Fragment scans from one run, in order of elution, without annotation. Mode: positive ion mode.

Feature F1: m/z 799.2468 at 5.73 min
> 157.1061 ... 9
> 289.0476 ... 8
> 337.0937 ... 8
> 355.0983 ... 100
> 368.2353 ... 10
> 533.5132 ... 9
> 564.6977 ... 10
> 618.5438 ... 9
> 623.2219 ... 20
> 641.2248 ... 74
> 642.2391 ... 17
> 663.0101 ... 10
> 687.1212 ... 12
> 796.3894 ... 8

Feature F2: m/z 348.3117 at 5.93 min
> 90.0841 ... 11
> 166.1096 ... 12
> 167.1063 ... 13
> 192.8928 ... 11
> 232.8893 ... 14
> 246.9817 ... 9
> 273.0154 ... 12
> 283.0204 ... 11
> 293.0795 ... 11
> 300.2884 ... 10
> 304.0992 ... 11
> 310.1641 ... 16
> 329.1462 ... 23
> 348.3102 ... 100

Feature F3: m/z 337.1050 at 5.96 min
> 80.9508 ... 54
> 117.9951 ... 64
> 129.1048 ... 56
> 170.9613 ... 100
> 200.9761 ... 72
> 207.9324 ... 68
> 219.9724 ... 52
> 229.0798 ... 56
> 239.0674 ... 46
> 263.9804 ... 62
> 265.9828 ... 78
> 271.7105 ... 60
> 305.9492 ... 54
> 314.9931 ... 66

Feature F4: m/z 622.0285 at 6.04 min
> 243.9422 ... 5
> 245.9371 ... 8
> 289.9462 ... 3
> 309.9406 ... 5
> 360.0610 ... 4
> 392.9037 ... 3
> 393.9662 ... 7
> 433.9988 ... 7
> 455.9981 ... 4
> 487.1648 ... 4
> 540.0159 ... 7
> 609.1575 ... 4
> 619.4053 ... 13
> 622.0292 ... 100

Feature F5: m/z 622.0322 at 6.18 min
> 204.9801 ... 7
> 207.9831 ... 4
> 244.9632 ... 4
> 245.9386 ... 8
> 287.9481 ... 4
> 289.9402 ... 5
> 292.9320 ... 5
> 351.9522 ... 6
> 354.9495 ... 4
> 413.9857 ... 4
> 475.9950 ... 8
> 488.1701 ... 4
> 540.0085 ... 11
> 622.0272 ... 100

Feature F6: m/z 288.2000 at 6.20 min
> 87.0285 ... 4
> 97.0977 ... 4
> 109.1009 ... 3
> 132.0355 ... 5
> 184.2075 ... 14
> 193.0137 ... 4
> 242.1975 ... 8
> 245.0982 ... 3
> 253.7918 ... 4
> 268.2665 ... 7
> 269.2708 ... 3
> 271.1718 ... 23
> 286.2773 ... 6
> 288.2028 ... 100

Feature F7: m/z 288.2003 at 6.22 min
> 95.0883 ... 7
> 128.0610 ... 8
> 128.0778 ... 8
> 165.9813 ... 8
> 176.8963 ... 9
> 184.2047 ... 21
> 190.8050 ... 8
> 192.9854 ... 12
> 205.9963 ... 8
> 242.1952 ... 10
> 257.0371 ... 7
> 271.1763 ... 14
> 277.0175 ... 8
> 288.2008 ... 100

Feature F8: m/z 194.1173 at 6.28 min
> 74.9748 ... 8
> 112.9906 ... 6
> 121.0267 ... 9
> 122.0070 ... 8
> 134.0739 ... 8
> 154.0018 ... 5
> 164.9873 ... 8
> 166.9794 ... 6
> 177.0077 ... 6
> 183.0166 ... 6
> 186.9724 ... 7
> 194.1189 ... 100

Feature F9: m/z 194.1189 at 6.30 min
> 95.0354 ... 17
> 116.9644 ... 6
> 131.0019 ... 10
> 135.0444 ... 11
> 146.9926 ... 10
> 152.9483 ... 14
> 157.0123 ... 22
> 164.9847 ... 17
> 165.0068 ... 10
> 166.0246 ... 18
> 167.0733 ... 15
> 170.9949 ... 6
> 177.0081 ... 11
> 194.1187 ... 100

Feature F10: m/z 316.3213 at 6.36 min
> 84.0395 ... 2
> 106.0860 ... 6
> 137.1310 ... 1
> 149.0605 ... 7
> 184.0726 ... 2
> 264.2701 ... 2
> 265.8067 ... 2
> 274.1428 ... 2
> 280.1358 ... 2
> 282.2711 ... 4
> 285.1995 ... 2
> 288.9399 ... 2
> 300.2822 ... 3
> 316.3231 ... 100

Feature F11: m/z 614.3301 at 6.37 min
> 127.0359 ... 9
> 140.0717 ... 19
> 170.0866 ... 8
> 188.0923 ... 18
> 220.0368 ... 15
> 294.0802 ... 9
> 311.2586 ... 52
> 312.2623 ... 22
> 530.2888 ... 28
> 531.2895 ... 14
> 578.3054 ... 19
> 596.3246 ... 46
> 597.3131 ... 10
> 614.3344 ... 100

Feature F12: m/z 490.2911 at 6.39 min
> 86.0940 ... 6
> 104.1063 ... 25
> 146.9802 ... 8
> 184.0734 ... 9
> 285.2501 ... 8
> 330.8399 ... 5
> 417.0902 ... 5
> 421.1779 ... 5
> 431.2191 ... 45
> 432.2288 ... 8
> 437.1157 ... 6
> 487.2837 ... 14
> 487.7881 ... 11
> 490.2932 ... 100

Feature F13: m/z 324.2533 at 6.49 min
> 164.9704 ... 12
> 184.0760 ... 13
> 209.1114 ... 13
> 222.9046 ... 12
> 245.9893 ... 12
> 273.1363 ... 11
> 276.1289 ... 19
> 277.7944 ... 11
> 289.9622 ... 11
> 295.1375 ... 17
> 301.1304 ... 12
> 305.1324 ... 11
> 320.9754 ... 10
> 324.2530 ... 100

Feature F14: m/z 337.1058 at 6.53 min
> 117.0149 ... 10
> 126.0184 ... 17
> 149.0126 ... 9
> 208.9953 ... 8
> 215.1353 ... 9
> 233.9746 ... 9
> 263.1303 ... 12
> 275.9698 ... 11
> 292.0186 ... 9
> 292.1337 ... 9
> 294.9713 ... 10
> 295.1212 ... 11
> 335.2426 ... 9
> 337.1047 ... 100

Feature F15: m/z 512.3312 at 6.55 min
> 86.0948 ... 4
> 104.1054 ... 13
> 184.0748 ... 54
> 289.0422 ... 5
> 299.1500 ... 5
> 347.8688 ... 5
> 376.8156 ... 6
> 444.0714 ... 6
> 464.1476 ... 9
> 473.6816 ... 5
> 481.7669 ... 7
> 489.1296 ... 5
> 494.3314 ... 5
> 512.3349 ... 100

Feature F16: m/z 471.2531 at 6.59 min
> 140.0760 ... 15
> 184.0715 ... 15
> 197.9842 ... 17
> 282.8469 ... 19
> 311.1897 ... 16
> 311.2633 ... 18
> 339.8269 ... 18
> 356.0667 ... 13
> 431.2182 ... 100
> 432.2226 ... 48
> 447.1800 ... 20
> 448.1938 ... 15
> 469.3132 ... 22
> 471.2489 ... 38

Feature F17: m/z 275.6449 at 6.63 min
> 81.0627 ... 36
> 97.0979 ... 40
> 104.1045 ... 100
> 111.1177 ... 39
> 128.9846 ... 37
> 184.0688 ... 41
> 196.9311 ... 36
> 207.0486 ... 42
> 214.9392 ... 51
> 237.9908 ... 44
> 240.1005 ... 61
> 256.0048 ... 94
> 256.2036 ... 45
> 274.1226 ... 40

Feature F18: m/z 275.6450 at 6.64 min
> 86.0886 ... 28
> 97.0999 ... 33
> 121.0988 ... 29
> 122.1065 ... 29
> 166.0379 ... 36
> 184.0741 ... 62
> 196.9287 ... 36
> 237.9953 ... 39
> 240.1026 ... 59
> 252.0883 ... 30
> 256.0038 ... 100
> 264.9968 ... 33
> 267.1415 ... 71
> 270.9670 ... 39

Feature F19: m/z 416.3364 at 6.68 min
> 85.0271 ... 18
> 92.0578 ... 4
> 119.0868 ... 29
> 120.0858 ... 11
> 135.0825 ... 17
> 145.0288 ... 4
> 145.0549 ... 4
> 293.9702 ... 4
> 311.2625 ... 4
> 323.0841 ... 4
> 332.0988 ... 3
> 339.2801 ... 5
> 374.2276 ... 4
> 416.3377 ... 100

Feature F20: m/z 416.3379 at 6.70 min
> 85.0325 ... 14
> 119.0831 ... 48
> 120.0914 ... 8
> 135.0848 ... 15
> 210.9644 ... 7
> 218.9898 ... 8
> 281.1336 ... 13
> 321.6761 ... 7
> 339.2151 ... 9
> 339.2596 ... 7
> 340.1362 ... 9
> 368.8272 ... 7
> 391.1747 ... 7
> 416.3392 ... 100

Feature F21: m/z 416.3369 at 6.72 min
> 85.0305 ... 17
> 119.0853 ... 67
> 120.0872 ... 17
> 145.1068 ... 6
> 246.9122 ... 6
> 266.3290 ... 7
> 276.1423 ... 11
> 296.9848 ... 7
> 336.7452 ... 7
> 339.2542 ... 6
> 348.0947 ... 6
> 365.1576 ... 7
> 394.0561 ... 8
> 416.3368 ... 100

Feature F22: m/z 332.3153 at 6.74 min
> 75.0613 ... 9
> 122.0820 ... 22
> 142.9633 ... 6
> 210.9041 ... 7
> 244.8500 ... 8
> 254.0407 ... 8
> 258.1492 ... 6
> 284.1141 ... 6
> 284.9051 ... 6
> 292.1082 ... 6
> 307.0210 ... 7
> 310.0176 ... 6
> 315.9214 ... 7
> 332.3180 ... 100

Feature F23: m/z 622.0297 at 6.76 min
> 129.0537 ... 5
> 145.1031 ... 5
> 203.1813 ... 7
> 245.2221 ... 5
> 267.9462 ... 5
> 287.2378 ... 5
> 331.9601 ... 5
> 332.2055 ... 4
> 361.2751 ... 23
> 362.2739 ... 12
> 405.0579 ... 4
> 477.9979 ... 4
> 539.9905 ... 6
> 622.0289 ... 100

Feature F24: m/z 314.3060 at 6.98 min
> 100.0793 ... 4
> 149.0607 ... 8
> 237.0796 ... 5
> 248.0948 ... 5
> 296.2965 ... 100
> 297.2978 ... 21
> 298.3019 ... 6
> 314.3075 ... 97

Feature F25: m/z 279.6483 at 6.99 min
> 118.9037 ... 38
> 150.0297 ... 36
> 154.9413 ... 44
> 163.0163 ... 33
> 165.0199 ... 27
> 169.0459 ... 31
> 180.9572 ... 43
> 184.0708 ... 100
> 210.9732 ... 35
> 216.9816 ... 37
> 237.0818 ... 30
> 240.1020 ... 80
> 254.9871 ... 33
> 255.0524 ... 29

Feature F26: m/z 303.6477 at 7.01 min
> 93.0700 ... 37
> 116.9871 ... 41
> 118.9231 ... 44
> 149.0086 ... 44
> 160.0930 ... 35
> 177.0188 ... 40
> 184.0679 ... 36
> 184.9420 ... 35
> 185.0486 ... 39
> 198.9669 ... 100
> 210.9696 ... 73
> 216.9714 ... 43
> 220.9670 ... 47
> 257.0113 ... 35

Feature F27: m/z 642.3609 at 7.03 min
> 152.0699 ... 4
> 188.0913 ... 11
> 220.0383 ... 7
> 268.0592 ... 11
> 304.0799 ... 9
> 313.2700 ... 6
> 339.2908 ... 100
> 340.2963 ... 23
> 492.1085 ... 5
> 606.3440 ... 6
> 607.3436 ... 4
> 608.3868 ... 4
> 624.3605 ... 16
> 642.3610 ... 52

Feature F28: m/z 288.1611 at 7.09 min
> 86.0941 ... 16
> 88.0362 ... 21
> 136.9330 ... 19
> 154.9394 ... 15
> 184.0732 ... 77
> 185.0672 ... 17
> 198.9750 ... 14
> 216.9789 ... 33
> 240.1017 ... 86
> 241.0780 ... 14
> 268.1490 ... 38
> 277.1541 ... 100
> 286.1614 ... 21
> 288.1621 ... 12

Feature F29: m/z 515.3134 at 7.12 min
> 86.0963 ... 26
> 123.1196 ... 18
> 146.9813 ... 37
> 184.0725 ... 77
> 240.1031 ... 19
> 313.2733 ... 100
> 314.2789 ... 14
> 433.2370 ... 21
> 449.1976 ... 23
> 459.2457 ... 55
> 464.7357 ... 17
> 467.2206 ... 31
> 496.3355 ... 17
> 515.3178 ... 66

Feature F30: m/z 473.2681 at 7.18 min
> 136.9327 ... 13
> 154.9446 ... 11
> 210.9716 ... 13
> 228.9768 ... 13
> 308.9472 ... 21
> 313.2756 ... 52
> 314.2787 ... 21
> 415.2237 ... 14
> 433.2311 ... 100
> 434.2374 ... 24
> 449.1958 ... 34
> 451.7474 ... 17
> 467.2120 ... 29
> 473.2687 ... 75

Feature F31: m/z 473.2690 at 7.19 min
> 120.9672 ... 10
> 136.9317 ... 13
> 228.9790 ... 11
> 246.9938 ... 10
> 308.9438 ... 13
> 313.2725 ... 19
> 415.2184 ... 14
> 433.2321 ... 100
> 434.2323 ... 16
> 442.7399 ... 19
> 449.1980 ... 21
> 451.7479 ... 22
> 467.2005 ... 19
> 473.2720 ... 49

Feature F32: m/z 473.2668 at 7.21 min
> 104.0961 ... 14
> 198.1616 ... 11
> 216.9749 ... 13
> 228.9774 ... 10
> 284.2595 ... 10
> 311.0812 ... 10
> 313.2742 ... 18
> 326.9448 ... 10
> 349.3290 ... 10
> 381.7309 ... 16
> 398.7121 ... 18
> 433.0806 ... 12
> 433.2398 ... 100
> 446.8834 ... 11

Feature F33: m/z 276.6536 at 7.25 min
> 97.1022 ... 32
> 104.1041 ... 73
> 118.9212 ... 58
> 158.0393 ... 27
> 184.0728 ... 100
> 190.9403 ... 21
> 210.9630 ... 22
> 216.9757 ... 31
> 224.0089 ... 38
> 234.9163 ... 26
> 240.9650 ... 26
> 258.0342 ... 25
> 268.1552 ... 30
> 271.1348 ... 25

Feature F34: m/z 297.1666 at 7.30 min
> 80.9498 ... 40
> 136.9310 ... 34
> 180.9075 ... 23
> 184.0746 ... 100
> 221.1727 ... 25
> 237.1153 ... 26
> 238.9711 ... 27
> 239.2447 ... 37
> 240.9530 ... 23
> 250.9389 ... 30
> 256.0049 ... 50
> 257.2544 ... 54
> 275.0147 ... 22
> 277.1574 ... 45

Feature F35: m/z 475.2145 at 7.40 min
> 136.9335 ... 5
> 142.0225 ... 5
> 149.1305 ... 6
> 172.9554 ... 6
> 228.9766 ... 4
> 247.2452 ... 14
> 254.9335 ... 4
> 308.2914 ... 29
> 339.2879 ... 100
> 414.1734 ... 5
> 462.2966 ... 8
> 475.2149 ... 29

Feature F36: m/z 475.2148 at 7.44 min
> 136.9331 ... 5
> 172.9525 ... 8
> 228.9789 ... 5
> 308.2932 ... 12
> 339.2882 ... 100
> 475.2113 ... 30

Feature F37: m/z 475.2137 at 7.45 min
> 121.1035 ... 5
> 136.9310 ... 6
> 154.9411 ... 12
> 172.9485 ... 7
> 210.9670 ... 5
> 228.9742 ... 7
> 265.2561 ... 8
> 266.2852 ... 7
> 308.2949 ... 24
> 339.2346 ... 5
> 339.2905 ... 100
> 419.1948 ... 8
> 462.3107 ... 5
> 475.2148 ... 28

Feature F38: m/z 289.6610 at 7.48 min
> 104.1057 ... 40
> 174.0320 ... 18
> 180.9630 ... 17
> 184.0741 ... 48
> 191.0036 ... 19
> 226.0012 ... 17
> 240.1026 ... 100
> 256.0002 ... 26
> 258.0041 ... 22
> 265.2462 ... 22
> 274.0156 ... 18
> 279.1256 ... 17
> 280.7680 ... 17
> 281.1521 ... 32

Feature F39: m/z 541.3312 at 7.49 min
> 86.0951 ... 6
> 104.1076 ... 56
> 124.9985 ... 4
> 146.9816 ... 7
> 180.9582 ... 4
> 184.0735 ... 7
> 339.2877 ... 10
> 340.2891 ... 3
> 475.2111 ... 5
> 485.2653 ... 64
> 486.2666 ... 11
> 504.3493 ... 9
> 511.7942 ... 3
> 541.3296 ... 100

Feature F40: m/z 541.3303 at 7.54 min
> 86.0956 ... 8
> 104.1073 ... 51
> 146.9815 ... 9
> 240.0998 ... 4
> 339.2890 ... 10
> 475.2119 ... 7
> 485.1878 ... 4
> 485.2637 ... 68
> 486.2715 ... 6
> 504.3479 ... 12
> 507.4970 ... 3
> 511.7823 ... 3
> 541.3300 ... 100

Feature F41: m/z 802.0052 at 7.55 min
> 104.1072 ... 100
> 184.0505 ... 19
> 184.0737 ... 17
> 339.2870 ... 23
> 504.3503 ... 15
> 522.3681 ... 21
> 541.3235 ... 22
> 541.8299 ... 21
> 544.3270 ... 46
> 545.3366 ... 15
> 646.6927 ... 15
> 706.0240 ... 22
> 752.1862 ... 15
> 802.0139 ... 55

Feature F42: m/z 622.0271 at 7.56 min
> 104.1088 ... 9
> 184.0708 ... 7
> 235.0065 ... 8
> 308.8723 ... 7
> 313.2703 ... 9
> 331.9452 ... 10
> 352.2442 ... 9
> 393.9640 ... 9
> 477.9882 ... 12
> 540.0058 ... 8
> 618.2064 ... 7
> 619.3624 ... 15
> 620.3761 ... 7
> 622.0265 ... 100

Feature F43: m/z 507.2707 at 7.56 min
> 184.0721 ... 22
> 195.0050 ... 21
> 269.0383 ... 5
> 313.2751 ... 15
> 347.1506 ... 3
> 365.3028 ... 12
> 374.1198 ... 3
> 409.3259 ... 4
> 415.2230 ... 5
> 423.2692 ... 5
> 436.0838 ... 4
> 489.2478 ... 5
> 505.3372 ... 6
> 507.2716 ... 100

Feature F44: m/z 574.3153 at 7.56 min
> 81.0686 ... 26
> 95.0820 ... 23
> 104.1083 ... 46
> 161.1296 ... 23
> 173.0229 ... 27
> 184.0725 ... 30
> 218.1545 ... 17
> 389.3094 ... 57
> 402.2968 ... 32
> 419.2820 ... 16
> 444.6839 ... 17
> 510.6165 ... 18
> 572.3682 ... 53
> 574.3204 ... 100

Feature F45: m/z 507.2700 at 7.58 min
> 104.1082 ... 8
> 184.0744 ... 23
> 195.0063 ... 17
> 219.9801 ... 8
> 236.9187 ... 7
> 253.0709 ... 6
> 270.2860 ... 9
> 313.2721 ... 15
> 314.2764 ... 6
> 325.9510 ... 7
> 327.2917 ... 10
> 331.2135 ... 9
> 365.3067 ... 11
> 507.2700 ... 100

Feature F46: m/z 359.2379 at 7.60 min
> 87.0322 ... 10
> 136.9284 ... 8
> 163.0761 ... 18
> 196.2059 ... 12
> 198.2209 ... 12
> 256.2108 ... 29
> 257.2091 ... 9
> 316.9256 ... 10
> 321.9596 ... 10
> 333.2483 ... 12
> 339.9807 ... 9
> 341.6695 ... 9
> 342.2408 ... 10
> 359.2379 ... 100

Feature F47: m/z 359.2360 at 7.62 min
> 87.0247 ... 7
> 108.0483 ... 8
> 116.0132 ... 14
> 145.0627 ... 7
> 162.0237 ... 10
> 198.2239 ... 31
> 199.0600 ... 8
> 239.9905 ... 7
> 256.2161 ... 45
> 256.2690 ... 10
> 301.0985 ... 7
> 330.1301 ... 9
> 341.6717 ... 21
> 359.2363 ... 100

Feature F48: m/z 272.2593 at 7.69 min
> 90.0564 ... 9
> 122.1064 ... 9
> 136.9331 ... 9
> 161.0270 ... 11
> 167.0235 ... 11
> 175.9524 ... 11
> 227.9840 ... 15
> 242.9804 ... 10
> 244.2586 ... 17
> 252.1405 ... 12
> 254.2071 ... 16
> 254.2490 ... 19
> 261.1362 ... 16
> 272.2605 ... 100

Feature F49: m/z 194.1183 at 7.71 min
> 122.0713 ... 12
> 127.9580 ... 11
> 128.9498 ... 8
> 136.0437 ... 6
> 149.0136 ... 15
> 154.0917 ... 9
> 169.9401 ... 8
> 177.1500 ... 8
> 194.1213 ... 100

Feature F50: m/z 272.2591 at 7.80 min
> 83.0897 ... 8
> 186.1257 ... 9
> 187.9664 ... 12
> 201.1498 ... 8
> 213.1575 ... 7
> 215.1602 ... 17
> 229.0434 ... 8
> 235.9806 ... 10
> 240.9266 ... 7
> 244.2643 ... 45
> 245.2629 ... 14
> 252.1362 ... 8
> 254.2496 ... 27
> 272.2607 ... 100

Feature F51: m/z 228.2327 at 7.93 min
> 88.0778 ... 8
> 102.0653 ... 6
> 111.0802 ... 5
> 113.9655 ... 6
> 142.9873 ... 8
> 149.0159 ... 5
> 166.8647 ... 9
> 168.0272 ... 8
> 180.9352 ... 6
> 186.9613 ... 8
> 209.0689 ... 7
> 214.9754 ... 14
> 221.1477 ... 6
> 228.2334 ... 100

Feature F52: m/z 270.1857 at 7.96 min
> 123.1178 ... 9
> 177.9882 ... 15
> 184.1149 ... 9
> 185.9959 ... 12
> 186.9474 ... 10
> 212.1486 ... 15
> 213.1454 ... 11
> 214.1605 ... 87
> 215.1448 ... 9
> 223.0453 ... 8
> 228.2419 ... 11
> 245.9612 ... 9
> 253.1486 ... 8
> 270.1885 ... 100

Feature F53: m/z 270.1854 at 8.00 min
> 111.1187 ... 7
> 113.0617 ... 8
> 121.0829 ... 6
> 144.0858 ... 8
> 168.0675 ... 6
> 172.1183 ... 9
> 211.9832 ... 8
> 212.1316 ... 10
> 214.1600 ... 50
> 215.1562 ... 9
> 232.9367 ... 6
> 236.9879 ... 7
> 240.1129 ... 6
> 270.1870 ... 100

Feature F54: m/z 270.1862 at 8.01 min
> 85.1022 ... 9
> 115.9568 ... 10
> 121.0644 ... 8
> 154.9429 ... 12
> 156.0829 ... 9
> 168.0823 ... 8
> 172.1182 ... 14
> 186.1306 ... 19
> 196.9981 ... 7
> 212.1462 ... 11
> 214.1603 ... 52
> 215.1540 ... 21
> 251.2001 ... 9
> 270.1826 ... 100

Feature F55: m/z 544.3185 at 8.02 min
> 136.9312 ... 26
> 146.9822 ... 28
> 184.0725 ... 71
> 210.9682 ... 13
> 228.9768 ... 23
> 260.0593 ... 17
> 341.3060 ... 100
> 461.2620 ... 60
> 477.2288 ... 59
> 487.2788 ... 14
> 495.2383 ... 32
> 501.7737 ... 17
> 524.3716 ... 39
> 534.2466 ... 14

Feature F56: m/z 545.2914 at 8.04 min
> 88.0381 ... 23
> 106.0503 ... 16
> 146.9813 ... 32
> 184.0746 ... 43
> 207.9971 ... 19
> 341.3062 ... 100
> 342.3098 ... 30
> 443.2507 ... 18
> 461.2677 ... 53
> 477.2244 ... 47
> 478.2347 ... 27
> 487.2805 ... 19
> 495.2408 ... 34
> 545.2881 ... 49

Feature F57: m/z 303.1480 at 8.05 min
> 88.0404 ... 54
> 118.9210 ... 34
> 136.9298 ... 67
> 154.9422 ... 100
> 172.9520 ... 56
> 190.9637 ... 39
> 210.9699 ... 45
> 228.9815 ... 88
> 246.9898 ... 22
> 270.1480 ... 50
> 279.1493 ... 28
> 288.1564 ... 25
> 292.1451 ... 60
> 301.1480 ... 20

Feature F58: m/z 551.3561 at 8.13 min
> 155.0708 ... 2
> 184.0684 ... 2
> 207.9971 ... 5
> 341.3076 ... 6
> 342.2899 ... 2
> 359.3797 ... 2
> 367.3266 ... 2
> 381.3011 ... 3
> 461.2662 ... 6
> 465.2418 ... 2
> 548.2981 ... 15
> 548.3757 ... 4
> 549.2936 ... 5
> 551.3563 ... 100

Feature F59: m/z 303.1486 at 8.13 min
> 86.0980 ... 28
> 88.0407 ... 100
> 118.9189 ... 31
> 172.9541 ... 91
> 210.9894 ... 24
> 228.9769 ... 50
> 229.9761 ... 27
> 246.9896 ... 37
> 281.8913 ... 40
> 291.1747 ... 30
> 292.1445 ... 53
> 299.6806 ... 28
> 301.1441 ... 26
> 303.1466 ... 28

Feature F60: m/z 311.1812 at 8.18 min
> 184.0719 ... 93
> 199.9379 ... 36
> 214.9502 ... 28
> 240.0311 ... 29
> 240.1003 ... 100
> 245.9496 ... 26
> 267.2657 ... 90
> 268.2710 ... 28
> 274.0331 ... 57
> 286.1400 ... 28
> 291.1667 ... 89
> 299.6729 ... 90
> 300.1776 ... 43
> 308.6741 ... 56

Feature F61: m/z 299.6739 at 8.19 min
> 104.1116 ... 15
> 154.9427 ... 20
> 180.9593 ... 13
> 184.0719 ... 40
> 208.0175 ... 13
> 216.9787 ... 24
> 226.0133 ... 12
> 281.8673 ... 13
> 284.1217 ... 12
> 290.2764 ... 14
> 290.8665 ... 12
> 291.0846 ... 14
> 291.1714 ... 64
> 299.6773 ... 100

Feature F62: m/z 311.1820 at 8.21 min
> 85.1021 ... 79
> 95.0829 ... 45
> 97.1034 ... 71
> 105.9726 ... 61
> 165.0301 ... 76
> 167.0443 ... 52
> 240.1066 ... 70
> 244.0467 ... 46
> 255.9989 ... 100
> 274.0212 ... 48
> 290.8876 ... 44
> 291.1731 ... 76
> 307.6755 ... 71
> 311.1830 ... 58

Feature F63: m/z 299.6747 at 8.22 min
> 85.0960 ... 16
> 104.0947 ... 17
> 112.1186 ... 17
> 133.0991 ... 20
> 136.9320 ... 20
> 178.0551 ... 22
> 197.9872 ... 17
> 245.2261 ... 17
> 256.0034 ... 16
> 256.1637 ... 18
> 281.9838 ... 17
> 286.1818 ... 22
> 291.1740 ... 70
> 299.6762 ... 100

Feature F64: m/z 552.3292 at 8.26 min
> 88.0384 ... 15
> 116.0732 ... 12
> 173.0190 ... 16
> 184.0733 ... 88
> 260.0518 ... 14
> 367.3171 ... 100
> 368.3246 ... 16
> 380.3108 ... 19
> 437.9875 ... 12
> 447.2870 ... 23
> 447.4625 ... 12
> 534.3143 ... 35
> 550.3836 ... 66
> 552.3367 ... 53

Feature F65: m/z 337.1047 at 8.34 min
> 76.0355 ... 14
> 139.1048 ... 12
> 192.0294 ... 16
> 229.9270 ... 10
> 231.9737 ... 10
> 260.9973 ... 11
> 288.0013 ... 10
> 294.6855 ... 16
> 295.2712 ... 14
> 315.1066 ... 16
> 317.1384 ... 16
> 335.2183 ... 12
> 335.3076 ... 18
> 337.1025 ... 100

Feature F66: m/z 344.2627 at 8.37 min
> 156.0509 ... 10
> 164.0811 ... 8
> 179.1365 ... 10
> 187.0805 ... 9
> 199.1474 ... 11
> 240.2699 ... 33
> 283.2621 ... 15
> 298.2645 ... 15
> 304.6711 ... 10
> 306.0960 ... 11
> 314.6789 ... 11
> 319.0844 ... 9
> 342.2587 ... 14
> 344.2603 ... 100

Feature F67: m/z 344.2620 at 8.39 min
> 88.0394 ... 9
> 104.0444 ... 7
> 157.1118 ... 7
> 213.0077 ... 7
> 240.2697 ... 45
> 264.2767 ... 10
> 284.1060 ... 8
> 298.2530 ... 14
> 306.1657 ... 8
> 307.8929 ... 8
> 314.9785 ... 13
> 327.2242 ... 9
> 342.3308 ... 10
> 344.2632 ... 100

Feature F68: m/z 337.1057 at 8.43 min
> 123.0492 ... 20
> 167.0319 ... 12
> 207.1405 ... 12
> 207.9489 ... 13
> 228.8926 ... 10
> 231.9882 ... 10
> 264.2730 ... 15
> 271.1553 ... 9
> 296.1516 ... 12
> 301.9439 ... 10
> 309.1753 ... 16
> 310.8708 ... 11
> 335.2055 ... 12
> 337.1057 ... 100

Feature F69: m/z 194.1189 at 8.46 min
> 97.0986 ... 6
> 116.9681 ... 8
> 130.0032 ... 7
> 135.0429 ... 40
> 153.9360 ... 9
> 153.9966 ... 8
> 173.0805 ... 10
> 186.9893 ... 4
> 188.9641 ... 10
> 194.1156 ... 100

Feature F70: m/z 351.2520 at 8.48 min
> 86.0968 ... 15
> 113.1398 ... 9
> 145.1103 ... 9
> 181.0184 ... 9
> 213.9627 ... 10
> 262.2253 ... 9
> 264.2696 ... 13
> 299.0933 ... 12
> 308.1488 ... 9
> 310.3309 ... 10
> 318.1199 ... 9
> 327.3954 ... 9
> 349.2163 ... 9
> 351.2552 ... 100

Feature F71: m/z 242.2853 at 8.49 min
> 85.1064 ... 6
> 102.0917 ... 5
> 174.8975 ... 4
> 174.9945 ... 6
> 176.9874 ... 4
> 184.9429 ... 4
> 202.8776 ... 4
> 206.1001 ... 7
> 218.0241 ... 3
> 234.9983 ... 5
> 242.2859 ... 100

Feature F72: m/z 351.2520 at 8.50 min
> 109.1030 ... 12
> 184.0080 ... 8
> 184.0750 ... 18
> 235.9532 ... 7
> 262.2503 ... 7
> 264.2740 ... 11
> 300.9785 ... 8
> 309.1979 ... 7
> 313.2812 ... 8
> 314.0642 ... 8
> 316.0695 ... 7
> 343.7866 ... 11
> 349.1799 ... 8
> 351.2491 ... 100

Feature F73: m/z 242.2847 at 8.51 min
> 151.9402 ... 4
> 159.0606 ... 13
> 184.9494 ... 6
> 193.1174 ... 9
> 196.1099 ... 10
> 205.0515 ... 6
> 207.0596 ... 4
> 212.9024 ... 5
> 215.8642 ... 4
> 223.2137 ... 5
> 242.2872 ... 100

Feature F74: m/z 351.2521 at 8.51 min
> 176.9190 ... 7
> 184.0572 ... 7
> 208.9908 ... 7
> 220.9859 ... 7
> 240.1165 ... 8
> 264.2684 ... 14
> 276.0804 ... 6
> 327.1065 ... 11
> 331.1368 ... 6
> 331.1830 ... 15
> 348.7496 ... 7
> 349.1546 ... 7
> 349.1811 ... 8
> 351.2506 ... 100

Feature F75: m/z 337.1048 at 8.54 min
> 116.9845 ... 8
> 147.9473 ... 8
> 213.0723 ... 11
> 246.2110 ... 11
> 249.8862 ... 9
> 293.8367 ... 11
> 303.9188 ... 11
> 323.3876 ... 11
> 324.0555 ... 10
> 331.2187 ... 17
> 335.1090 ... 11
> 335.2213 ... 12
> 335.2720 ... 9
> 337.1053 ... 100

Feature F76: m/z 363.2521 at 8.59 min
> 150.8952 ... 6
> 232.0903 ... 8
> 254.9021 ... 8
> 281.0033 ... 6
> 284.0608 ... 8
> 289.1266 ... 7
> 290.0602 ... 8
> 294.3265 ... 11
> 295.1205 ... 8
> 298.1191 ... 7
> 309.2102 ... 7
> 333.2569 ... 8
> 347.0113 ... 8
> 363.2505 ... 100

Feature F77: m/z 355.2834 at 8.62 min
> 81.0691 ... 9
> 182.0698 ... 13
> 184.0703 ... 12
> 185.0797 ... 15
> 264.2680 ... 7
> 270.2333 ... 10
> 284.0751 ... 8
> 303.9089 ... 7
> 308.1721 ... 8
> 309.2083 ... 8
> 332.3008 ... 8
> 338.1801 ... 8
> 344.2602 ... 10
> 355.2801 ... 100

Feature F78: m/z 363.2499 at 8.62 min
> 95.0832 ... 28
> 215.9611 ... 13
> 242.0624 ... 12
> 261.1389 ... 17
> 264.9131 ... 14
> 321.9052 ... 18
> 329.2146 ... 16
> 332.8783 ... 12
> 339.2144 ... 14
> 343.9297 ... 15
> 357.8959 ... 13
> 359.2444 ... 12
> 361.1714 ... 12
> 363.2471 ... 100

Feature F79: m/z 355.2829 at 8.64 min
> 146.0585 ... 10
> 167.0353 ... 9
> 182.0135 ... 8
> 184.0623 ... 11
> 240.2342 ... 12
> 265.2654 ... 10
> 277.2212 ... 11
> 285.1039 ... 9
> 320.1169 ... 10
> 329.1053 ... 11
> 331.2990 ... 14
> 343.7768 ... 11
> 353.2839 ... 10
> 355.2810 ... 100

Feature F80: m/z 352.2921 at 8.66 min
> 126.0604 ... 15
> 151.0980 ... 20
> 184.0721 ... 97
> 185.0759 ... 14
> 222.9566 ... 16
> 252.0293 ... 14
> 260.0511 ... 14
> 262.9722 ... 16
> 264.2714 ... 100
> 315.7710 ... 23
> 328.8779 ... 14
> 333.3107 ... 16
> 343.2834 ... 22
> 352.2880 ... 17

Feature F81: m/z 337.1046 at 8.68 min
> 83.0856 ... 11
> 88.0379 ... 17
> 130.9981 ... 14
> 186.8731 ... 12
> 215.9488 ... 12
> 266.9947 ... 14
> 276.9362 ... 12
> 291.9336 ... 11
> 312.1587 ... 19
> 317.8901 ... 16
> 319.1543 ... 12
> 322.8559 ... 18
> 331.2117 ... 17
> 337.1092 ... 100

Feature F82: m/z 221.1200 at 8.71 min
> 110.9836 ... 14
> 133.1028 ... 8
> 137.9258 ... 14
> 145.0988 ... 8
> 155.9759 ... 8
> 158.1071 ... 8
> 167.0196 ... 8
> 168.0243 ... 7
> 173.9069 ... 9
> 178.9249 ... 11
> 182.0600 ... 11
> 198.1227 ... 14
> 208.1527 ... 17
> 221.1210 ... 100

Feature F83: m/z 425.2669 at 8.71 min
> 85.0282 ... 12
> 130.9967 ... 2
> 154.9478 ... 3
> 192.9463 ... 2
> 221.1195 ... 2
> 241.0796 ... 2
> 258.0576 ... 3
> 318.1053 ... 2
> 358.0483 ... 2
> 364.0189 ... 2
> 369.3032 ... 3
> 417.0765 ... 2
> 422.7637 ... 9
> 425.2674 ... 100

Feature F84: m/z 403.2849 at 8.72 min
> 81.0712 ... 23
> 107.0869 ... 21
> 137.1340 ... 19
> 149.0911 ... 17
> 175.1509 ... 18
> 180.9969 ... 18
> 184.0725 ... 19
> 201.1294 ... 21
> 212.1588 ... 17
> 268.8797 ... 21
> 293.2258 ... 28
> 311.2383 ... 65
> 401.2652 ... 91
> 403.2812 ... 100

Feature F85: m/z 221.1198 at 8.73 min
> 80.9490 ... 7
> 93.0620 ... 5
> 109.1001 ... 10
> 123.1182 ... 7
> 131.0007 ... 7
> 136.0531 ... 7
> 149.0113 ... 16
> 161.1512 ... 7
> 167.0208 ... 11
> 175.0872 ... 6
> 178.9449 ... 5
> 184.1013 ... 6
> 211.1157 ... 7
> 221.1217 ... 100

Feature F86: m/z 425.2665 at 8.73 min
> 85.0275 ... 5
> 130.0558 ... 3
> 144.1030 ... 3
> 163.1528 ... 3
> 165.0678 ... 2
> 256.8643 ... 2
> 261.9672 ... 3
> 304.1316 ... 4
> 321.1996 ... 2
> 371.7610 ... 2
> 379.2818 ... 3
> 382.9996 ... 2
> 415.6871 ... 2
> 425.2680 ... 100

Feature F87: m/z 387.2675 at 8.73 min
> 95.0795 ... 11
> 100.9792 ... 11
> 163.0834 ... 11
> 224.2425 ... 16
> 284.2479 ... 34
> 285.2566 ... 26
> 330.2029 ... 17
> 365.7785 ... 15
> 370.1051 ... 12
> 371.2327 ... 12
> 371.2791 ... 10
> 385.2303 ... 19
> 385.2589 ... 18
> 387.2693 ... 100

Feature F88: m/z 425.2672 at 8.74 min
> 85.0279 ... 5
> 184.0744 ... 3
> 202.9475 ... 2
> 221.1207 ... 2
> 313.2774 ... 5
> 321.0684 ... 3
> 331.2105 ... 3
> 331.2396 ... 2
> 370.0774 ... 2
> 385.2739 ... 3
> 390.7600 ... 2
> 394.2904 ... 3
> 422.7601 ... 6
> 425.2654 ... 100

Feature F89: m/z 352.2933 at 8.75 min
> 86.0961 ... 11
> 113.1314 ... 9
> 124.9985 ... 19
> 135.0229 ... 8
> 184.0749 ... 100
> 256.2279 ... 10
> 264.2675 ... 67
> 265.2691 ... 10
> 285.0951 ... 8
> 311.1950 ... 9
> 322.2681 ... 13
> 331.3076 ... 12
> 334.0927 ... 9
> 343.2852 ... 34

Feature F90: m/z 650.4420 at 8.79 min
> 125.0034 ... 6
> 184.0727 ... 100
> 185.0779 ... 6
> 323.9937 ... 4
> 650.4448 ... 56

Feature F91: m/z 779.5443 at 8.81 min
> 184.0752 ... 24
> 398.2589 ... 8
> 401.2667 ... 100
> 402.2718 ... 18
> 587.8976 ... 4

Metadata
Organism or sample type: Mus musculus
Acquired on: maXis
Study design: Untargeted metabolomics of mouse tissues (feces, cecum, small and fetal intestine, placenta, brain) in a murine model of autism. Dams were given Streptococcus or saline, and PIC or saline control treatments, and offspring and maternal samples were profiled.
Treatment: Streptococcus with saline
Material: fetal intestine
Study: CalTech murine model autism study
